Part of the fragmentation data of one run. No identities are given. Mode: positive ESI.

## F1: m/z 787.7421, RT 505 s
strong (>30%): 411.2009 509.3153 607.2527 625.3162
medium (5-30%): 300.9950 397.2933 399.1341 412.1932 507.2565 510.2778 551.2677 605.1876 608.3358 623.3449 624.2559 626.3711 667.3547 706.9833

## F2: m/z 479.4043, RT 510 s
strong (>30%): 257.0963 321.1374 349.1326 367.1432 417.1474 435.1960 461.1538
medium (5-30%): 231.1017 258.1063 322.1376 323.1898 335.2031 350.0894 351.1757 353.2032 411.0909 418.1873 462.1814

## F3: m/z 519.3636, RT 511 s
strong (>30%): 271.0774
medium (5-30%): 272.0540 367.2907 451.1128 452.0977 501.1214 502.1857
weak (<5%): 201.1535 241.1386 269.1584 273.1589 337.2080 339.2806 385.2527 453.0760 483.1021 499.1904 500.2741

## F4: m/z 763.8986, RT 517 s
strong (>30%): 745.5450 746.5074
medium (5-30%): 727.4987 747.5018
weak (<5%): 355.2278 441.2930 551.3846 552.3821 569.4481 570.3363 595.3980 596.4202 609.3433 637.4047 728.4939 729.5696

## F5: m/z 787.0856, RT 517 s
strong (>30%): 411.2224 509.2529 607.3084 625.3248
medium (5-30%): 399.1917 412.1904 510.3143 608.3326 623.2792 626.2610 667.3792
weak (<5%): 300.0859 301.0719 451.2419 507.3174 605.3682 668.3234 769.3207

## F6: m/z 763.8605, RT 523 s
strong (>30%): 745.5193 746.4995
medium (5-30%): 607.4249 727.5987 743.5055 747.5058
weak (<5%): 355.1478 441.2924 527.2828 541.3368 551.3063 595.3918 608.4075 625.3575 689.3974 728.4586 729.5265 761.5209

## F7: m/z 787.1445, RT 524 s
strong (>30%): 411.2300 451.2604 452.2306 509.3388 549.2869 607.3527 625.3259
medium (5-30%): 412.2237 536.3306 550.3384 561.3812 608.2699 622.4078 623.3622 626.3041 667.3723 668.3235 769.3995

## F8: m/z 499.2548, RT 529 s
strong (>30%): 249.0802 251.0866 481.1546
medium (5-30%): 181.0553 205.1553 207.0054 233.0884 250.0728 252.0302 471.2875 482.1281
weak (<5%): 159.0587 187.1087 191.0778 287.0854 343.1041 453.1752 479.3223

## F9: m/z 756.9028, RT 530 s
strong (>30%): 411.2078 451.2541 509.2354 577.3622 595.3033 672.9850
medium (5-30%): 407.1856 412.2144 452.2448 549.3503 561.3625 578.2714 596.2656 623.2970 647.5333 664.4711 673.9407 739.3495

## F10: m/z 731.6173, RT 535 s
strong (>30%): 381.1794 453.2642 533.3284 551.3274 695.3289 713.3229
medium (5-30%): 217.0978 315.1576 331.1975 363.1851 369.2579 379.2444 383.2550 387.3043 399.1572 511.2931 534.3435 677.3282

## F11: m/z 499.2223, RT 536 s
strong (>30%): 249.0245 251.0929 481.1660
medium (5-30%): 206.9919 233.0592 250.0500 252.1024 480.2428 482.1806 483.1318
weak (<5%): 181.0665 204.9686 205.1428 234.0969 452.1038 453.1460 479.2950 479.9010

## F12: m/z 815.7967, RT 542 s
strong (>30%): 607.3221
medium (5-30%): 411.2296 412.1831 427.2903 453.2629 509.3081 510.2541 567.3263 608.2993 609.3447 619.2853 653.3785 654.3550 695.4126
weak (<5%): 454.2447 495.2460 635.3295 681.3570

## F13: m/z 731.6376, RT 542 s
strong (>30%): 399.1930 533.2955 551.3391 552.3430 677.2863 695.1971 695.3856 713.1076 713.3879
medium (5-30%): 371.2924 381.1286 383.2842 387.3127 553.3538 561.1649 569.4044 696.3401 714.1743

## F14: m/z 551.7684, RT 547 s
strong (>30%): 313.2570 369.2796 387.3268 388.2907 533.3174
medium (5-30%): 173.1411 201.1657 229.1542 257.1859 259.2211 275.2264 341.3347 370.2636 371.2836 381.1894 389.2628 515.3079 534.3289

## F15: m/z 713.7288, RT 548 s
strong (>30%): 695.3452
medium (5-30%): 363.1744 381.1957 383.2557 511.2312 515.3003 531.2869 533.3845 534.3435 549.3433 551.3246 641.3083 659.3517 677.4043 696.3561
weak (<5%): 297.0729 387.3245 532.3575

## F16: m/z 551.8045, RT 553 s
strong (>30%): 369.3087 387.2658 533.2454
medium (5-30%): 173.1187 201.0285 229.1736 257.1944 275.1339 313.2643 341.2948 370.2355 371.3399 381.2427 388.2587 389.2706 439.1834 534.3549 535.4069

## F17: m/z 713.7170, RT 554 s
strong (>30%): 695.3516
medium (5-30%): 363.1228 381.1717 383.2557 387.2382 387.4398 409.2771 515.2056 531.3427 532.3012 533.3237 549.2958 551.3634 641.3990 659.4686 677.2794 678.1472 696.3073

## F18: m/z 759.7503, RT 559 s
strong (>30%): 453.2652 551.3142 597.3451
medium (5-30%): 454.2610 552.3123 563.3555 598.3020 639.3195 739.3802
weak (<5%): 329.1432 389.3123 455.2653 553.3202 579.3467 607.2648 640.3789 721.2123 741.3478

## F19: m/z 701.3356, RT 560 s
strong (>30%): 369.1754 383.2841 503.2644 521.3219 522.4224 665.2949 683.3066 684.3260
medium (5-30%): 285.1622 351.1623 429.2899 495.2365 539.2966 549.2413 629.2131 647.3674 648.2566 666.3516

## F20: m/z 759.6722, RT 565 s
strong (>30%): 453.2562 551.2911 597.3036
medium (5-30%): 454.2671 552.2941 563.3571 564.3475 579.3771 595.3386 598.2814 639.3464 721.3792 739.3367
weak (<5%): 329.0965 425.0878 640.3289 721.1411 740.3479

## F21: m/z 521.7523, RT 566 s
strong (>30%): 313.2652 369.3192 387.2905 503.2767
medium (5-30%): 201.1344 229.1701 231.2533 257.1436 275.1105 315.2191 341.2650 351.1516 367.1886 370.2839 371.3122 388.3061 389.2276 504.2985

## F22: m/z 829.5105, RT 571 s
strong (>30%): 453.2626 551.2920 665.3588 667.3937
medium (5-30%): 454.2668 533.3464 552.2783 553.2424 647.3350 649.4013 666.3837 668.3779 709.3963 811.4157
weak (<5%): 399.1764 451.1830 495.2470 549.3108

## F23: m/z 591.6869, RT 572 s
strong (>30%): 313.2726 381.3667 409.3250 427.2920 573.3397
medium (5-30%): 173.0769 241.1427 255.2077 259.1555 269.1034 297.1902 299.2664 314.2696 315.2578 410.3156 411.3551 479.2064 574.3079

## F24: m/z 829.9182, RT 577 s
strong (>30%): 453.2816 495.2519 551.2946 593.3149 665.3601 667.3590
medium (5-30%): 454.2877 537.3049 552.3195 605.3480 627.3527 647.3693 648.3342 649.2533 666.3699 668.3329 669.3426 709.3702

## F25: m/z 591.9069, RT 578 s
strong (>30%): 313.2268 314.2246 315.3007 381.3307 387.2904 409.3625 411.3531 427.3507 573.3582
medium (5-30%): 229.1381 269.1723 297.1878 353.2338 369.2843 370.2351 410.2609 437.1969 555.3595

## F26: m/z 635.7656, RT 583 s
strong (>30%): 617.4710
medium (5-30%): 203.1692 287.2572 357.4074 427.4295 507.3972 541.3733 549.3934 550.4602 599.4571 600.4297 618.4543
weak (<5%): 217.1121 229.1604 257.1597 475.4893 517.3467 531.4705

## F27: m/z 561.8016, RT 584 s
strong (>30%): 313.3021 315.2713 381.3242 409.3197 411.3239 427.3223 449.2290 543.3411
medium (5-30%): 173.1043 201.1234 269.2351 297.2302 299.2561 314.2927 410.3589 421.1413 429.3683 544.3140

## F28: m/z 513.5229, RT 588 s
strong (>30%): 249.0618
medium (5-30%): 181.0521 207.0017 247.0142 250.0776 251.1101 265.0566 495.0550
weak (<5%): 154.9593 190.9106 202.9786 204.9904 208.0179 213.1153 233.1247 248.0645 265.8671 496.1713

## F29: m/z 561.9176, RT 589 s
strong (>30%): 313.2331 315.2631 381.2866 409.2851 427.3242 543.2931
medium (5-30%): 259.1760 271.1938 299.2408 314.3274 382.4592 407.1329 410.3096 411.3535 428.2204 429.3521 542.2760 544.3579

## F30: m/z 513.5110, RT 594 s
strong (>30%): 249.0468
medium (5-30%): 181.0209 207.0081 247.0134 250.0333 265.0454 495.1426
weak (<5%): 185.1397 189.0505 207.9735 219.1267 231.0968 233.0065 251.0117 266.0334 445.1608 477.0750 497.1951

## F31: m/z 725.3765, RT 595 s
strong (>30%): 705.3760 706.3701 707.3499
medium (5-30%): 325.1986 331.2308 383.3035 389.2840 409.2727 425.2459 535.2855 543.4055 544.3424 561.3639 647.3092 687.4022 688.3544 689.3338 708.3454

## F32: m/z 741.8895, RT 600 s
strong (>30%): 561.3566 705.4102 706.3834 723.3510 724.3669
medium (5-30%): 381.1878 383.2501 409.2438 427.3288 535.1906 543.3994 544.4363 562.3591 571.3236 578.9977 579.3325 580.3209 687.3824

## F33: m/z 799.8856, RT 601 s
strong (>30%): 453.2620 551.2892 637.3517
medium (5-30%): 454.2485 455.2768 552.2705 638.3547 665.4041 679.3077
weak (<5%): 271.0378 389.2752 437.2934 467.2771 553.3048 619.3798 680.4467 779.3929 781.4752

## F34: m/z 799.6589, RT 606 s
strong (>30%): 453.2681 551.3079 637.3893
medium (5-30%): 454.2475 552.3241 553.3163 593.2939 638.3325 665.3523 679.3790 761.3395 762.4294 778.3700 779.4014 780.3026
weak (<5%): 680.3624 763.3952 781.4686

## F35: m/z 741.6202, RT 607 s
strong (>30%): 561.3110 579.3350 705.3859 723.3806
medium (5-30%): 383.2777 409.2775 427.3151 535.3186 543.3074 553.1899 561.4579 562.3275 571.2690 580.3873 589.2845 687.3483 706.4119 724.3056

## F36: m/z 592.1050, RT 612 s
strong (>30%): 313.2552 314.1747 315.2476 381.3076 409.3259 410.3554 411.3446 427.3351 573.2757
medium (5-30%): 241.1962 269.1819 297.2527 382.3564 383.3577 428.3839 429.3496 437.2668 479.1675

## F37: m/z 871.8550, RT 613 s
strong (>30%): 453.2689 495.2794 551.3578 593.3123 649.3368 650.4149 707.4218 709.4332
medium (5-30%): 399.1909 454.2220 496.2785 552.3369 594.3371 665.4102 667.4429 708.4153 811.4413 853.4325

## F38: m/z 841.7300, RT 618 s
strong (>30%): 495.2529 496.2646 593.3044
medium (5-30%): 369.1656 437.2556 453.2584 594.3158 595.3193 637.3842 638.3801 679.3766 689.4091 707.3470 708.4117 823.4515
weak (<5%): 245.0349 497.2998 551.3176

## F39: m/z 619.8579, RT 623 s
strong (>30%): 601.4615 602.4399
medium (5-30%): 203.1702 297.2606 583.4658 584.4171
weak (<5%): 201.1901 227.1771 287.2719 325.2957 379.1939 385.3100 395.2168 397.3433 407.4299 515.4437 533.3892 603.3986

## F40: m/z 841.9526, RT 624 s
strong (>30%): 495.2657 496.2610 593.2875 619.3743 637.4081
medium (5-30%): 369.1232 437.1889 453.2148 551.3698 594.2560 595.3541 638.3522 679.3334 680.3495 689.3598 707.3666 781.3898 823.4841

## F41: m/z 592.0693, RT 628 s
strong (>30%): 313.2882 315.2711 381.3105 409.3023 410.3172 427.3439 573.3406 575.4364
medium (5-30%): 229.1852 269.1504 297.1909 314.2794 353.2961 382.3573 383.3967 411.3577 479.2590 555.3727

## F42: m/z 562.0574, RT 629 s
strong (>30%): 269.2118 313.2755 314.2940 315.2904 381.3590 383.3886 409.3214 410.3470 411.3427 427.3201
medium (5-30%): 173.1663 201.1863 297.2175 299.2516 353.3189 429.2779 449.3006 543.3384

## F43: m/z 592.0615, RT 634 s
strong (>30%): 313.2682 315.2834 381.3429 409.2945 427.3534 573.3085
medium (5-30%): 185.0959 241.1704 297.1942 314.2783 343.1418 353.3637 383.2902 410.2759 411.3535 427.1559 573.0874 574.2781

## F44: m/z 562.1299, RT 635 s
strong (>30%): 313.2778 314.3192 315.2737 381.3538 409.3447 411.3197 427.3137
medium (5-30%): 173.1642 201.1767 269.2116 297.2455 299.2101 311.0493 353.2742 383.3014 410.3163 449.2579 543.2773

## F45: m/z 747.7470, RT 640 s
strong (>30%): 729.3788
medium (5-30%): 409.3182 427.3409 431.2109 535.3419 577.2072 585.3726 587.1924 606.3979 651.3468 669.4121 670.4027 687.4364 711.3915 730.3515
weak (<5%): 481.2211 585.1176 586.3289

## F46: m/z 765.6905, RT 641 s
strong (>30%): 729.3591 747.3698 748.3397
medium (5-30%): 255.0831 384.1971 409.2817 427.4117 543.3268 559.2887 561.3864 562.3481 571.2841 577.3013 595.1898 651.3958 669.3229 711.4413 730.3881

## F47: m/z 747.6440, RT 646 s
strong (>30%): 729.3910 730.3502
medium (5-30%): 365.1600 409.3017 431.2249 517.2768 543.3301 553.3843 571.2561 577.2091 585.3515 586.3348 651.3684 669.3641 687.4485 727.4268 728.5788
weak (<5%): 688.3486

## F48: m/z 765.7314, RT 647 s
strong (>30%): 729.3741 747.3823
medium (5-30%): 383.3237 409.2805 517.2841 541.3157 543.3516 561.3569 571.3911 577.1890 603.3500 651.3583 661.4855 669.3762 687.3886 730.4022 746.3356 748.3455

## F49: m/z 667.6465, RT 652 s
strong (>30%): 605.3485 606.3344 649.3234
medium (5-30%): 587.3270 607.3257 650.3185
weak (<5%): 389.2870 431.1820 495.3374 496.1526 569.1461 588.3658 593.2999 594.2999 631.3402 644.6182 648.4051 651.2330

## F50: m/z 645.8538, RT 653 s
strong (>30%): 627.4686 628.4924
medium (5-30%): 213.1581 229.2159 243.1782 301.2204 339.2276 419.3237 545.3328 608.2630 609.3860 610.7122 623.2593 626.1031 626.5255 629.4421 629.7811 644.2601

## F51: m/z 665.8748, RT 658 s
strong (>30%): 453.2821 647.3433 648.3494
medium (5-30%): 203.0574 454.2379 465.3002 467.3603 533.3266 535.2814 536.3531 551.2938 552.3011 603.3218 605.3932 649.3623
weak (<5%): 468.3435 503.3192 534.2505

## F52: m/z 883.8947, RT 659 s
strong (>30%): 495.2873 593.3441 707.3940
medium (5-30%): 496.2569 537.2227 594.3089 661.3677 679.4019 689.3494 708.3680 721.4172 823.4331 824.4510 865.4262
weak (<5%): 437.3069 595.2963 680.3660 690.3829

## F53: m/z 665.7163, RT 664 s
strong (>30%): 453.2843 575.4258 593.4225 605.3084 647.4081 648.3595
medium (5-30%): 203.0362 454.2577 465.2907 503.2458 503.4618 551.3328 576.5085 594.5977 603.4097 628.3085 629.2159 649.3043

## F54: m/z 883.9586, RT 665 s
strong (>30%): 495.2945 593.3259 679.4114
medium (5-30%): 411.1931 437.3002 496.2773 537.2404 594.3021 680.4394 689.3322 707.3896 708.3705 721.4084 823.4156
weak (<5%): 538.3142 635.3112 661.3928 749.4335

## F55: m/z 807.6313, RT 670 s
strong (>30%): 771.4257 789.4304
medium (5-30%): 311.1250 383.2130 409.2332 467.2686 585.2916 603.3320 613.2869 619.2424 645.3898 651.1964 669.3326 711.3431 729.2653 772.3636 790.3408
weak (<5%): 589.1880

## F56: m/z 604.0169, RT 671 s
strong (>30%): 313.2869 315.2686 381.3180 409.3119 411.3555 427.3598 491.2807 585.3853
medium (5-30%): 201.1659 269.2181 297.1156 299.1693 314.2905 382.2972 410.3261 567.0192 586.3218 587.2529

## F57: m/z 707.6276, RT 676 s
strong (>30%): 245.0352 495.2764 593.2955 647.3599 689.3683 690.3698
medium (5-30%): 439.2571 467.3268 496.2888 507.3199 575.2959 577.3846 587.2769 594.2976 605.3516 606.3342 645.3873 691.3356

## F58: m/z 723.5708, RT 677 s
strong (>30%): 661.4221 662.4144
medium (5-30%): 613.4854 614.5372 649.3875 663.3331 685.3165 703.4052 705.3954
weak (<5%): 453.2364 454.2314 455.2666 495.2570 631.5209 650.3630 684.3254 702.9736 704.3334

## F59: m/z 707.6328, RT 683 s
strong (>30%): 495.2720 605.3146 647.3264
medium (5-30%): 245.0098 496.2615 497.3380 509.2839 510.2917 593.2949 606.3672 607.3619 635.3401 687.3372 689.3698 690.3522 691.3016
weak (<5%): 608.3784 649.4420

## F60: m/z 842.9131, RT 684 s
strong (>30%): 495.2475 593.3212
medium (5-30%): 437.2613 496.2983 497.2634 537.3239 594.3314 595.3062 635.3505 637.3822 639.3596 679.3807 707.3588
weak (<5%): 243.0548 453.2703 619.3815 638.3198 665.4098

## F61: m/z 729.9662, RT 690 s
strong (>30%): 711.4995 712.4996
medium (5-30%): 693.5117 713.5061
weak (<5%): 251.1267 293.1158 337.2319 365.2532 427.4465 445.3367 511.7718 641.4374 642.5056

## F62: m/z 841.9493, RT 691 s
strong (>30%): 495.2584 593.3113
medium (5-30%): 243.0383 437.2711 496.2200 497.3215 537.2750 594.3071 619.3281 637.4220 638.4393 639.3533 679.3787 707.4140 738.3596 787.4200 821.3591 823.3717

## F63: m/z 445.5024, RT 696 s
strong (>30%): 233.1862 427.3374
medium (5-30%): 163.1265 183.0715 207.1495 234.1693 235.1933 275.2308 314.2759 315.1926 428.3301
weak (<5%): 165.1651 177.1043 193.0860 273.1723 287.1034 313.2535 357.2231

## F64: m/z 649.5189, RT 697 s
strong (>30%): 425.2650 427.3651 613.2977 631.3454
medium (5-30%): 273.1455 275.2089 426.2210 428.3548 443.1674 445.2953 535.3566 536.3168 553.3206 571.3303 595.2927 612.9295 614.2711 632.2906

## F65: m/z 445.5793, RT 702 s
strong (>30%): 233.1924 427.3279
medium (5-30%): 163.1360 193.1294 234.1922 235.2415 275.2259 314.2826 315.2154 357.2679 428.3101
weak (<5%): 165.0934 183.0785 211.1147 217.1997 313.2367 316.2220 409.3575

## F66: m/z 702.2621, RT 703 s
strong (>30%): 427.3333 445.2328
medium (5-30%): 233.2225 425.2982 444.5456 613.2812 631.3268 649.2418
weak (<5%): 207.0857 287.2021 313.2760 315.2445 357.1800 428.3357 443.0972 556.8030 682.0934 683.1792

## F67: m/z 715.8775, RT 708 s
strong (>30%): 697.5357 698.4670
medium (5-30%): 337.1314 379.2240 423.2657 451.2984 695.5822
weak (<5%): 251.0805 293.2211 380.1667 452.3557 605.3833 637.3969 679.5825 696.5453 699.4912 711.5073 713.5590

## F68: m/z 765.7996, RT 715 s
strong (>30%): 703.4540 704.4460
medium (5-30%): 691.4374 705.4515
weak (<5%): 495.1898 692.4005 747.4886

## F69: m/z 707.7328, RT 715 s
strong (>30%): 245.0116 495.2535 689.3578 690.4392
medium (5-30%): 425.3318 485.3848 486.3346 496.2274 577.2863 593.2583 605.4201 627.3409 645.4202 647.3672 671.3163 672.3317 691.3960
weak (<5%): 546.3212

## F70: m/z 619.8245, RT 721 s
strong (>30%): 601.4790 602.4136
medium (5-30%): 533.3846 583.4773
weak (<5%): 203.1429 217.1949 227.1646 229.1244 231.2057 241.1694 245.2154 297.2710 325.2410 383.3343 435.3815 505.3718 515.4617 584.4185

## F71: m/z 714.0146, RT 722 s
strong (>30%): 695.5212 696.4931
medium (5-30%): 251.0894 337.2196 379.2670 423.3292 451.3029 697.4837
weak (<5%): 252.1507 293.1736 380.3261 419.3238 424.2881 437.3194 452.3014 505.3405 520.4912 677.5029

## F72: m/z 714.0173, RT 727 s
strong (>30%): 695.5403 696.5144
medium (5-30%): 251.1627 293.1810 337.1965 379.2511 423.2703 451.2928 697.5862
weak (<5%): 294.1294 335.1986 380.2888 394.3031 409.3733 452.3996 520.3331 677.4459 678.5427

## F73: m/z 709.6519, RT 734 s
strong (>30%): 647.4454 648.3812 691.3688
medium (5-30%): 629.4159 635.3678 649.3779 692.3438
weak (<5%): 537.3279 538.2982 630.3577 636.3704 689.3772 690.4393 693.3840

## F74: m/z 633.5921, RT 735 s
strong (>30%): 329.1756 403.3057 487.3768 537.3547 555.3399 559.3925 573.3933 589.2970 615.3094 616.3519
medium (5-30%): 209.1457 247.1281 391.3107 401.3286 451.2683 463.3825 511.3641 556.4398

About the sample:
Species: Fungi
Acquired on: amaZon X
Preparation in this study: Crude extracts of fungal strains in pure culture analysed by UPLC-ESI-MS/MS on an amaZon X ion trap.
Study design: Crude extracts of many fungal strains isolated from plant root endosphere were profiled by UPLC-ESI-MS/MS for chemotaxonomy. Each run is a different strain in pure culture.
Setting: root endosphere isolate
Method: UPLC-ESI-MS/MS, amaZon X
Material: crude extract of pure fungal culture
Data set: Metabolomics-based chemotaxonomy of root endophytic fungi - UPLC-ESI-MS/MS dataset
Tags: Endophytes, Fungi
